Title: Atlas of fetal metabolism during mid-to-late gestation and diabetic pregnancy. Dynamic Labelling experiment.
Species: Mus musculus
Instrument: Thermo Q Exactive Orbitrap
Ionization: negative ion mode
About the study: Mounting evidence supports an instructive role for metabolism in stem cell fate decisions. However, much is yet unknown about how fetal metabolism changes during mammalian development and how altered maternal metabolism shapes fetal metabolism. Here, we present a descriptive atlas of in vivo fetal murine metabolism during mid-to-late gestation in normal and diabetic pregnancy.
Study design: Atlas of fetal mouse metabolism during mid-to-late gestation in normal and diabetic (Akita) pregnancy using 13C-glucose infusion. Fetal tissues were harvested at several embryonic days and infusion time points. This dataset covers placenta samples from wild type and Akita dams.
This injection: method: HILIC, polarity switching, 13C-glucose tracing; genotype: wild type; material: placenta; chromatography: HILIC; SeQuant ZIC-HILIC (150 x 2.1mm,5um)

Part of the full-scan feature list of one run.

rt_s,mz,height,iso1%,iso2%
974,182.987,9.5e3,-,-
974,178.053,8.2e3,-,-
974,248.079,8.0e3,-,-
977,498.798,1.6e4,-,-
981,122.034,5.4e4,-,-
981,262.918,7.7e3,-,-
981,94.988,7.3e3,-,-
987,482.822,1.9e4,-,-
987,286.911,1.1e4,-,-
987,296.907,7.9e3,-,-
987,117.065,7.7e3,-,-
990,177.040,7.6e3,-,-
990,141.054,6.9e3,-,-
990,217.071,6.6e3,-,-
994,166.060,3.3e4,-,-
994,476.817,2.6e4,-,-
994,94.982,1.7e4,-,-
994,134.893,1.4e4,-,-
997,139.936,1.1e4,-,-
997,228.088,9.9e3,-,-
997,158.034,8.3e3,-,-
997,456.825,8.1e3,-,-
997,191.092,8.1e3,-,-
1000,343.869,1.1e4,-,-
1000,119.060,1.1e4,-,-
1000,153.065,9.7e3,-,-
1000,137.023,9.4e3,-,-
1000,246.056,8.8e3,-,-
1004,208.933,2.4e4,-,-
1004,155.081,8.7e3,-,-
1004,135.030,8.2e3,-,-
1010,151.061,8.7e3,-,-
1014,452.799,1.2e4,-,-
1014,210.930,1.0e4,-,-
1014,378.856,9.0e3,-,-
1014,290.887,8.9e3,-,-
1014,264.951,7.3e3,-,-
1021,136.960,7.6e3,-,-
1021,167.045,7.5e3,-,-
1024,398.839,9.4e3,-,-
1027,308.056,1.2e4,-,-
1027,279.905,8.4e3,-,-
1030,496.834,1.0e4,-,-
1030,260.128,9.0e3,-,-
1030,140.985,8.0e3,-,-
1034,366.849,1.7e4,-,-
1034,461.158,6.5e3,-,-
1037,192.022,9.4e3,-,-
1037,235.180,7.2e3,-,-
1040,339.198,2.6e4,-,-
1044,156.907,1.7e4,-,-
1044,416.831,1.3e4,-,-
1044,297.242,9.8e3,-,-
1044,380.861,8.2e3,-,-
1044,141.054,8.2e3,-,-
1044,432.854,8.1e3,-,-
1044,150.000,7.2e3,-,-
1047,377.840,1.1e4,-,-
1047,458.850,9.5e3,-,-
1047,248.078,8.9e3,-,-
1050,415.843,1.4e4,-,-
1050,96.055,1.1e4,-,-
1050,185.963,8.6e3,-,-
1050,644.815,8.0e3,-,-
1054,208.096,1.1e4,-,-
1054,478.806,9.7e3,-,-
1054,166.047,9.5e3,-,-
1057,436.867,9.6e3,-,-
1057,394.858,9.1e3,-,-
1057,286.012,8.4e3,-,-
1060,139.936,9.4e3,-,-
1060,178.902,9.3e3,-,-
1060,662.826,8.6e3,-,-
1060,118.940,8.6e3,-,-
1064,336.866,1.1e5,-,-
1064,294.910,7.9e4,-,-
1064,414.843,6.4e4,-,-
1064,436.825,4.6e4,-,-
1064,310.884,1.2e4,-,-
1064,196.909,9.4e3,-,-
1064,156.950,9.1e3,-,-
1067,454.836,1.3e4,-,-
1070,392.833,2.0e4,-,-
1070,150.000,8.7e3,-,-
1073,250.035,9.2e3,-,-
1073,219.087,8.0e3,-,-
1077,312.902,1.7e4,-,-
1080,376.859,9.3e4,-,-
1080,152.001,8.8e3,-,-
1080,155.081,8.7e3,-,-
1080,232.083,8.3e3,-,-
1080,90.026,8.3e3,-,-
1083,398.839,9.6e3,-,-
1083,226.107,7.4e3,-,-
1090,296.874,2.4e4,-,-
1090,274.891,1.0e4,-,-
1090,358.891,9.3e3,-,-
1093,94.995,1.0e4,-,-
1097,242.103,9.6e3,-,-
1097,264.907,8.5e3,-,-
